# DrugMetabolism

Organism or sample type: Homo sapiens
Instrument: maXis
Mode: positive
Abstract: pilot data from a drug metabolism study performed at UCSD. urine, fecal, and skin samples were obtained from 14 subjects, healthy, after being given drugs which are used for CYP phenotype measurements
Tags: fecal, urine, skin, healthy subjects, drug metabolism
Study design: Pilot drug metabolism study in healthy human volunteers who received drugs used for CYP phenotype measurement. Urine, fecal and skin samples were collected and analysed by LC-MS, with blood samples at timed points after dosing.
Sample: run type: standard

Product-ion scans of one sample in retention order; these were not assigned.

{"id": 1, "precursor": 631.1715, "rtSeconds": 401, "mz": [631.172,629.470,607.479,597.465,596.471,371.108,358.069,355.070,299.095,223.065], "I": [999,55,51,92,52,101,93,52,63,78]}

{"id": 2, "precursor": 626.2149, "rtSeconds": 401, "mz": [624.035,623.033,622.023,539.998,429.089,372.100,371.103,356.066,355.074,297.082], "I": [359,999,73,71,79,90,161,62,91,73]}

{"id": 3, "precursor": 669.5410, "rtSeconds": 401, "mz": [667.585,667.525,666.572,651.515,602.500,583.439,508.419,507.410,371.119,339.228], "I": [316,367,505,333,379,275,373,999,339,453]}

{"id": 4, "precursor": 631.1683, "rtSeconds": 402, "mz": [631.170,629.092,600.858,589.044,431.080,393.460,285.052,267.887,177.118,92.063], "I": [999,99,96,92,94,129,96,110,92,90]}

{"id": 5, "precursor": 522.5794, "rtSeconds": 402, "mz": [520.582,513.363,453.343,307.088,298.344,295.166,284.326,252.877,207.062,194.089], "I": [999,362,333,323,343,313,382,353,480,362]}

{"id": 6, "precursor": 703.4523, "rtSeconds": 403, "mz": [703.454,701.444,689.582,647.469,429.085,405.209,223.061,216.925,204.059,185.777], "I": [999,164,115,95,110,95,192,92,130,128]}

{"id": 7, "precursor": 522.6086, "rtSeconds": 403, "mz": [520.577,507.419,470.846,350.050,298.353,271.121,195.054,194.090,149.047,111.082], "I": [999,722,276,262,269,290,269,248,298,305]}

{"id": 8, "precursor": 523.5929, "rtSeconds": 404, "mz": [521.572,521.342,520.596,509.393,508.430,507.412,495.835,404.224,353.162,281.142], "I": [494,549,505,505,527,999,593,472,461,450]}

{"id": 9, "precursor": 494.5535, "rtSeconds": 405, "mz": [489.808,477.824,475.397,468.123,459.810,442.797,389.899,381.809,288.832,206.879], "I": [999,490,446,274,216,216,229,210,299,204]}

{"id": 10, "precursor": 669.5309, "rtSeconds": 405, "mz": [669.525,667.395,652.514,644.593,643.581,583.418,509.417,508.418,507.416,156.991], "I": [999,38,43,37,50,44,69,95,160,38]}

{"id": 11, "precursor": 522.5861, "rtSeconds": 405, "mz": [520.577,520.517,510.420,508.409,507.419,401.967,285.336,245.044,211.070,137.017], "I": [999,544,444,511,678,522,478,555,544,444]}

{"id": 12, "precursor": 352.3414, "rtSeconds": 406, "mz": [352.341,330.332,329.327,147.118,145.106,127.093,101.077,99.061,91.056,75.024], "I": [426,102,999,69,106,219,72,144,84,87]}

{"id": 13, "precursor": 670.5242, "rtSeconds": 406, "mz": [670.526,668.630,668.467,666.833,651.502,644.585,583.420,507.425,339.231,283.263], "I": [999,144,115,94,104,123,98,183,240,113]}

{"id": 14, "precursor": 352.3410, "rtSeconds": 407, "mz": [352.338,330.322,329.326,147.113,145.102,133.105,101.078,93.039,83.010,75.027], "I": [546,218,999,116,96,93,91,123,91,96]}

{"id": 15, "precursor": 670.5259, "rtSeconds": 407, "mz": [670.522,668.511,667.562,653.520,651.513,567.383,509.433,507.415,339.232,195.995], "I": [999,154,135,206,122,110,110,316,324,102]}

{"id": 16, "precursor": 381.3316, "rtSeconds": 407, "mz": [381.330,379.219,366.299,364.325,343.224,321.193,243.063,151.063,123.118,104.109], "I": [999,69,115,76,81,86,93,71,91,74]}

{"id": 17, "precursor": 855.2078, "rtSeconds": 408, "mz": [855.206,853.245,430.093,374.094,373.101,371.099,357.069,356.084,355.068,342.018], "I": [999,68,79,144,210,218,180,80,181,73]}

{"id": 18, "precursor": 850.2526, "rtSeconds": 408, "mz": [446.114,430.099,373.102,372.107,371.101,356.065,355.074,299.060,281.050,223.063], "I": [202,198,219,504,780,370,999,385,260,383]}

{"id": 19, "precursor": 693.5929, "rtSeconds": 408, "mz": [690.051,677.576,676.600,675.551,654.574,520.360,491.950,439.320,329.980,272.989], "I": [559,749,999,796,404,428,440,785,523,404]}

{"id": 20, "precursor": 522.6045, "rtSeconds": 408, "mz": [522.598,520.579,507.420,477.816,442.807,330.857,313.790,270.318,270.060,117.969], "I": [999,58,26,19,36,20,16,26,16,20]}

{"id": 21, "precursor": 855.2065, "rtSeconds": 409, "mz": [855.207,447.119,430.092,373.101,372.107,371.103,357.067,356.071,355.071,299.062], "I": [999,91,50,57,94,115,91,88,114,44]}

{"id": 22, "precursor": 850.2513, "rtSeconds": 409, "mz": [445.121,429.089,373.100,372.104,371.102,359.029,357.069,356.071,355.072,299.066], "I": [341,305,258,312,879,220,223,520,999,330]}

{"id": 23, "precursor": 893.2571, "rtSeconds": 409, "mz": [445.123,430.090,371.105,358.071,357.070,356.065,355.070,299.064,281.053,223.065], "I": [305,220,623,251,267,493,999,430,215,316]}

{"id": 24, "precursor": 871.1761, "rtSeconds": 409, "mz": [871.175,867.655,867.558,829.176,740.418,447.846,446.059,397.855,157.124,80.953], "I": [999,144,151,137,144,126,155,133,159,162]}

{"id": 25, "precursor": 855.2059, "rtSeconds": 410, "mz": [855.204,447.120,446.123,373.101,372.100,371.102,357.070,356.070,355.069,299.064], "I": [999,64,56,103,125,177,78,77,130,80]}

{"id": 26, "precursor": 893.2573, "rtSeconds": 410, "mz": [503.108,445.123,429.091,371.103,359.029,357.067,356.071,355.072,299.063,239.095], "I": [320,681,376,665,338,306,461,999,365,244]}

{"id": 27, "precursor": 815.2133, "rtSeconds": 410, "mz": [504.109,503.112,373.081,359.030,357.070,356.072,355.071,301.061,299.062,239.094], "I": [157,137,143,212,183,363,999,137,341,375]}

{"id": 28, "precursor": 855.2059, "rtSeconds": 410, "mz": [855.206,446.124,445.117,430.092,373.099,372.105,371.101,357.070,356.070,355.073], "I": [999,53,44,46,83,106,139,97,111,112]}

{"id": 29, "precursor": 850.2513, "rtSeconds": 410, "mz": [445.122,429.089,373.103,372.101,371.102,359.027,357.075,356.072,355.070,299.060], "I": [547,372,250,474,999,285,250,262,813,335]}

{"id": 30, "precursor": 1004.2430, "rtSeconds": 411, "mz": [1004.238,446.136,431.090,429.084,371.111,357.072,356.073,355.994,301.069,223.067], "I": [999,385,590,401,385,653,629,291,346,409]}

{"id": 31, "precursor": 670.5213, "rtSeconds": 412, "mz": [670.524,668.619,667.508,644.590,507.425,429.000,364.291,340.238,339.229,233.151], "I": [999,108,93,107,187,67,65,96,115,88]}

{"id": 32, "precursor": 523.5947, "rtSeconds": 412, "mz": [523.601,521.580,521.411,507.414,495.840,480.998,441.801,381.305,298.346,239.125], "I": [999,131,92,296,83,92,121,92,83,83]}

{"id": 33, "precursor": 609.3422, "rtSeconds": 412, "mz": [609.341,607.416,597.949,587.459,469.681,444.152,282.281,222.974,190.910,111.082], "I": [999,138,161,172,128,135,172,135,118,138]}

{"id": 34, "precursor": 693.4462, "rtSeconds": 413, "mz": [693.445,691.018,690.605,675.609,628.281,461.308,440.315,439.316,408.852,116.081], "I": [999,231,225,262,256,237,524,505,275,243]}

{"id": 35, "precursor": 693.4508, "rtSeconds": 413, "mz": [693.444,691.453,680.556,678.601,677.619,676.605,675.611,653.369,440.325,373.183], "I": [999,240,320,291,257,514,217,217,251,234]}

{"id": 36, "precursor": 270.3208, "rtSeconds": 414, "mz": [270.317,254.247,213.116,209.159,189.114,186.232,80.947], "I": [999,123,89,70,67,70,61]}

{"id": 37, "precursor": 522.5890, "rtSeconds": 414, "mz": [520.582,519.473,519.348,507.410,477.978,437.879,386.233,319.120,298.077,269.304], "I": [999,224,243,608,230,320,218,237,275,237]}

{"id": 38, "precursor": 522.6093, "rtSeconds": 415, "mz": [520.575,519.441,507.418,497.844,424.323,390.241,329.870,259.101,254.823,218.920], "I": [999,276,762,386,281,249,304,265,265,254]}

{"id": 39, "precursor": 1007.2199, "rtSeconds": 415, "mz": [1007.221,1005.357,1005.224,1005.007,1004.263,766.390,669.903,380.770,380.052,270.892], "I": [999,93,729,90,155,155,114,97,90,93]}

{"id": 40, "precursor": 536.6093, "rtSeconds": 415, "mz": [536.606,534.595,533.579,489.810,300.311,299.306,283.285,282.281,281.290,275.282], "I": [586,999,281,380,129,292,112,305,222,115]}

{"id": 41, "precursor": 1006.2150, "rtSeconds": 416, "mz": [1003.276,1002.441,794.895,757.975,596.928,372.083,310.845,300.059,208.994,132.994], "I": [999,580,467,467,467,516,661,516,467,532]}

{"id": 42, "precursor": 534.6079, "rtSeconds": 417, "mz": [532.580,531.400,406.799,382.186,363.786,361.269,299.315,285.813,282.280,140.069], "I": [999,654,214,208,494,274,637,214,934,232]}

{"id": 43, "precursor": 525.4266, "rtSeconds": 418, "mz": [525.425,523.604,522.600,509.429,508.416,507.427,490.160,268.260,165.921,131.935], "I": [115,589,999,41,28,32,25,25,29,29]}

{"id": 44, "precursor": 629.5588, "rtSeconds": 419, "mz": [629.561,627.455,597.462,511.057,459.016,455.269,355.078,187.990,156.141,80.947], "I": [999,181,181,160,148,201,267,173,173,169]}

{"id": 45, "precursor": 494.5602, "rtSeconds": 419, "mz": [494.566,477.816,441.799,437.243,399.800,327.137,279.117,255.138,248.806,212.224], "I": [999,80,65,38,90,35,36,40,36,48]}

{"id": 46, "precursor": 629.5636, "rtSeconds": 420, "mz": [629.562,627.467,625.877,587.295,372.104,371.112,356.063,335.264,307.164,301.018], "I": [999,99,121,84,84,93,84,110,123,91]}

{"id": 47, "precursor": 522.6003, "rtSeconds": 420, "mz": [522.597,520.574,518.787,507.422,458.724,442.810,441.805,397.189,271.285,83.082], "I": [999,124,22,23,21,33,33,21,32,22]}

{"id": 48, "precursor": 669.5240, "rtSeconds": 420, "mz": [669.521,667.492,666.567,651.520,644.579,628.949,509.422,508.419,507.420,339.227], "I": [999,90,123,63,83,61,70,174,227,133]}

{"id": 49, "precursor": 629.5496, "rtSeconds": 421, "mz": [629.557,627.537,627.342,585.537,372.094,371.110,355.068,264.169,169.051,156.176], "I": [999,126,119,129,122,138,122,126,116,129]}

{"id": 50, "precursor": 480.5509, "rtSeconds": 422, "mz": [480.553,443.213,441.768,419.262,222.997,200.886,177.094,165.084,158.969,80.946], "I": [999,54,52,78,65,70,64,62,124,57]}

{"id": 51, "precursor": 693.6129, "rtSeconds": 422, "mz": [693.615,691.477,690.151,676.608,675.594,500.998,441.325,439.314,311.302,121.008], "I": [999,68,62,242,162,59,101,65,97,62]}

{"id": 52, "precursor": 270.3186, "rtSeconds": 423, "mz": [270.317,230.136,189.110,187.987,158.194,133.977,80.945], "I": [999,67,65,96,125,53,178]}

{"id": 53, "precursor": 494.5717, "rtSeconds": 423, "mz": [494.566,492.808,492.305,489.804,479.828,415.806,408.791,408.225,316.800,172.860], "I": [999,40,54,89,35,42,58,34,34,38]}

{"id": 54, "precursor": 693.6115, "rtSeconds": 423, "mz": [693.615,690.605,689.558,677.600,676.610,657.322,649.165,520.283,439.317,275.086], "I": [999,48,40,45,93,51,42,40,51,40]}

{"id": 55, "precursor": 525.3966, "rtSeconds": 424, "mz": [523.601,523.423,522.599,522.548,522.494,508.421,507.425,340.951,298.348,136.049], "I": [600,35,999,60,36,59,92,41,55,39]}

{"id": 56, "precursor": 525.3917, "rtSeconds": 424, "mz": [525.391,523.603,523.233,522.598,522.532,521.451,507.411,497.098,479.986,466.944], "I": [308,645,27,999,34,37,160,27,29,26]}

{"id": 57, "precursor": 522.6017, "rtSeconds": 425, "mz": [522.599,520.581,519.331,508.432,507.413,370.169,313.817,306.817,249.179,163.018], "I": [999,96,21,21,71,20,19,17,16,18]}

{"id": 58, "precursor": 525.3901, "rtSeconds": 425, "mz": [525.393,523.601,523.459,523.295,522.597,517.806,507.410,491.765,439.324,284.321], "I": [431,417,34,32,999,30,37,34,45,29]}

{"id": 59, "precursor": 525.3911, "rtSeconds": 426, "mz": [525.396,523.604,523.427,523.334,522.598,508.425,507.413,271.133,270.313,219.179], "I": [361,447,39,32,999,34,150,28,46,35]}

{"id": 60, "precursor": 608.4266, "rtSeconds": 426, "mz": [608.427,605.427,568.007,345.323,324.290,299.068,252.760,225.879,165.056,162.998], "I": [999,198,133,130,130,202,119,119,133,133]}

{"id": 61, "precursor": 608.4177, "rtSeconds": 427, "mz": [608.421,606.596,598.450,327.096,284.910,283.266,253.131,177.089,175.144,114.982], "I": [999,181,107,123,110,113,126,103,123,139]}

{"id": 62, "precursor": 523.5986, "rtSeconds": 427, "mz": [523.602,521.590,509.391,508.419,507.415,496.859,477.812,288.986,266.119,256.834], "I": [999,101,61,65,150,47,61,44,49,84]}

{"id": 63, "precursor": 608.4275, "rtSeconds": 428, "mz": [608.431,606.531,592.590,442.985,437.176,356.075,323.303,322.968,273.171,179.000], "I": [999,226,200,193,213,266,193,206,220,200]}

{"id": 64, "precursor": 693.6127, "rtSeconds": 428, "mz": [693.615,691.509,681.564,680.564,675.597,639.958,464.332,439.318,311.298,284.311], "I": [999,45,36,50,69,46,46,65,56,45]}

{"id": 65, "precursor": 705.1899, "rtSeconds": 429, "mz": [705.189,703.453,692.623,615.357,373.101,372.105,371.103,357.069,353.875,270.076], "I": [999,48,44,43,64,41,72,67,36,50]}

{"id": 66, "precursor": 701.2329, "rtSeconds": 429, "mz": [445.125,429.251,429.089,372.102,371.104,361.026,357.073,355.073,298.079,209.018], "I": [676,225,250,696,764,289,309,999,284,235]}

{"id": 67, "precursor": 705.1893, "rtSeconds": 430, "mz": [705.189,703.558,373.094,371.103,357.066,355.068,299.075,281.051,217.108,169.092], "I": [999,83,89,114,48,53,51,49,64,54]}

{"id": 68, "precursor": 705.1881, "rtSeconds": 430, "mz": [705.191,703.578,660.957,570.393,569.378,373.092,372.111,356.074,297.083,286.014], "I": [999,39,45,49,80,101,47,73,43,47]}

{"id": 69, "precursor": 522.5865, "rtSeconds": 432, "mz": [520.575,520.259,507.418,474.292,466.038,299.350,270.310,227.057,158.964,140.903], "I": [999,278,671,293,257,307,600,285,307,336]}

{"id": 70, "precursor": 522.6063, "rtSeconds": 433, "mz": [522.599,520.580,519.393,508.436,507.411,365.129,235.918,217.127,178.096,82.944], "I": [999,124,24,32,40,30,27,22,23,25]}

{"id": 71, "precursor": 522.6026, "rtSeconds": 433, "mz": [522.599,520.591,509.920,508.422,507.422,461.818,331.841,327.204,158.962,80.948], "I": [999,32,18,18,45,14,13,16,22,14]}

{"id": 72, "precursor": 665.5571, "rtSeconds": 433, "mz": [662.561,657.914,653.482,651.517,634.508,598.880,548.808,507.419,493.354,339.225], "I": [581,395,441,999,383,418,465,976,558,662]}

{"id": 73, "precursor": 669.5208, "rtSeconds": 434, "mz": [669.526,667.612,667.516,666.560,508.414,507.422,458.105,339.230,311.296,283.262], "I": [999,63,57,65,59,170,51,118,70,53]}

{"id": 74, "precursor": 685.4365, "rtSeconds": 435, "mz": [685.437,683.558,682.513,682.333,652.660,532.968,454.904,429.104,308.295,302.797], "I": [999,37,28,24,25,34,25,25,30,25]}

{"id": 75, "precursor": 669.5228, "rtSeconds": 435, "mz": [669.522,667.501,666.586,510.413,507.415,415.227,397.179,339.231,283.925,222.117], "I": [999,99,44,41,193,43,41,134,45,45]}

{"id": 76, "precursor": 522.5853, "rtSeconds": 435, "mz": [520.582,507.420,497.835,478.836,456.259,355.977,304.221,284.337,254.822,219.136], "I": [999,834,367,348,477,358,376,394,348,376]}

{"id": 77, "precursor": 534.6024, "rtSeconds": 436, "mz": [534.599,532.585,532.476,531.557,531.491,471.795,453.783,263.929,223.995,143.016], "I": [999,226,80,83,83,109,94,80,91,78]}

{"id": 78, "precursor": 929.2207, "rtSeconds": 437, "mz": [929.233,837.993,582.817,373.097,371.098,360.740,355.074,345.020,277.130,82.944], "I": [999,117,127,154,235,181,382,121,154,144]}

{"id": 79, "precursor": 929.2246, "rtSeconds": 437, "mz": [929.226,447.121,446.128,430.090,372.102,371.101,359.029,355.078,285.012,167.056], "I": [999,87,88,82,120,180,81,84,82,90]}

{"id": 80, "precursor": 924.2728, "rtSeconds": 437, "mz": [447.131,447.101,446.121,445.122,431.092,430.084,429.087,371.106,359.025,355.070], "I": [249,337,389,746,309,381,449,999,530,514]}

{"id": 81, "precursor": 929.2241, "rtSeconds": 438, "mz": [929.224,446.121,429.090,373.103,372.104,371.101,357.071,356.070,355.070,297.083], "I": [999,89,59,94,121,195,71,85,136,58]}

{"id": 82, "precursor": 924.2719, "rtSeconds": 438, "mz": [447.118,445.125,429.088,371.102,357.066,356.069,355.069,299.063,297.083,281.050], "I": [279,449,393,959,274,321,999,336,312,252]}

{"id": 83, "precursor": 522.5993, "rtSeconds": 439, "mz": [522.598,520.588,508.435,507.419,483.302,330.843,271.321,270.318,216.924,107.966], "I": [999,42,56,124,27,26,28,40,45,39]}

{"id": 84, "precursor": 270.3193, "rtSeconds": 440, "mz": [270.316,186.214,135.000,96.919,82.944,80.945], "I": [999,105,60,72,114,50]}

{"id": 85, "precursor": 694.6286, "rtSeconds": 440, "mz": [679.588,678.593,677.674,677.538,676.613,675.602,442.316,439.315,190.903,80.949], "I": [389,406,406,389,838,999,449,440,372,406]}

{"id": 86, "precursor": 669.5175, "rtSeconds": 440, "mz": [669.525,654.498,583.406,509.429,508.420,507.417,399.186,340.236,339.229,179.004], "I": [999,199,153,143,375,669,120,257,371,164]}

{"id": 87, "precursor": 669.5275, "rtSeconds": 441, "mz": [669.526,653.495,601.494,566.416,508.417,507.418,339.227,283.267,255.140,151.025], "I": [999,94,94,85,424,532,248,150,92,84]}

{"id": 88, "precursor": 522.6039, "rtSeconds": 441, "mz": [522.600,520.580,507.414,469.232,443.800,439.317,320.950,289.878,269.852,191.023], "I": [999,63,78,22,24,29,22,25,23,27]}

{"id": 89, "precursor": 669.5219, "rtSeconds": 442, "mz": [669.524,508.418,507.420,484.989,340.237,339.230,329.115,311.294,210.993,197.016], "I": [999,230,567,75,98,366,76,145,116,93]}

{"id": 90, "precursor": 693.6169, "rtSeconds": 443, "mz": [693.615,691.607,678.581,677.622,676.606,675.599,439.320,423.315,209.074,107.965], "I": [999,71,126,75,299,551,219,75,82,131]}

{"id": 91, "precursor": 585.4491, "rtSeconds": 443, "mz": [585.453,558.039,373.971,343.882,340.856,257.959,252.138,156.997,82.943,80.048], "I": [999,122,122,106,109,111,93,103,114,93]}

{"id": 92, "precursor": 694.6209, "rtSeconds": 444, "mz": [694.612,677.630,676.600,675.605,640.571,439.338,439.308,226.956,225.036,216.921], "I": [999,264,313,705,132,126,184,180,122,161]}

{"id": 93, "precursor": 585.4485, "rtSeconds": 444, "mz": [585.450,512.092,344.799,330.989,294.940,256.818,238.079,218.921,216.927,175.074], "I": [999,56,50,53,77,48,51,51,68,50]}

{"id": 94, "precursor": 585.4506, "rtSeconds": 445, "mz": [585.452,474.902,420.884,333.278,314.747,218.919,208.890,198.863,107.965,90.977], "I": [999,48,57,54,63,47,48,58,51,80]}

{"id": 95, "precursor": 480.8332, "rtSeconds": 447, "mz": [479.100,478.529,438.991,421.215,410.856,367.806,344.874,226.942,218.924,80.946], "I": [320,301,368,349,330,301,359,640,785,999]}

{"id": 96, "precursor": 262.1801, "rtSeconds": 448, "mz": [262.184,189.085,179.107,164.107,149.058,144.985,135.083,123.047,92.977,84.076], "I": [999,94,169,108,94,92,105,114,94,130]}

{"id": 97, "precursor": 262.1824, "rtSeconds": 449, "mz": [262.183,224.992,223.005,220.180,189.094,188.055,164.106,147.073,139.111,124.090], "I": [999,42,41,69,84,38,89,48,44,49]}

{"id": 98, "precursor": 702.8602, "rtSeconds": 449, "mz": [684.765,683.729,566.884,563.864,432.944,430.916,362.919,226.954,226.888,158.963], "I": [134,157,140,160,134,759,148,999,234,625]}

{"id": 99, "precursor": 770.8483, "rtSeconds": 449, "mz": [702.853,634.875,498.903,431.094,430.917,366.109,362.926,226.951,200.951,158.961], "I": [102,190,193,63,386,59,224,999,103,102]}

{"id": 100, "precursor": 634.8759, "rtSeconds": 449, "mz": [501.080,498.896,430.912,362.924,311.294,308.882,283.262,226.952,158.963,91.980], "I": [108,111,148,528,403,104,191,999,533,127]}

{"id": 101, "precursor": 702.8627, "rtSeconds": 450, "mz": [566.884,512.001,432.833,430.913,347.250,232.135,227.951,226.952,158.955,90.976], "I": [144,90,116,238,87,96,96,999,129,160]}
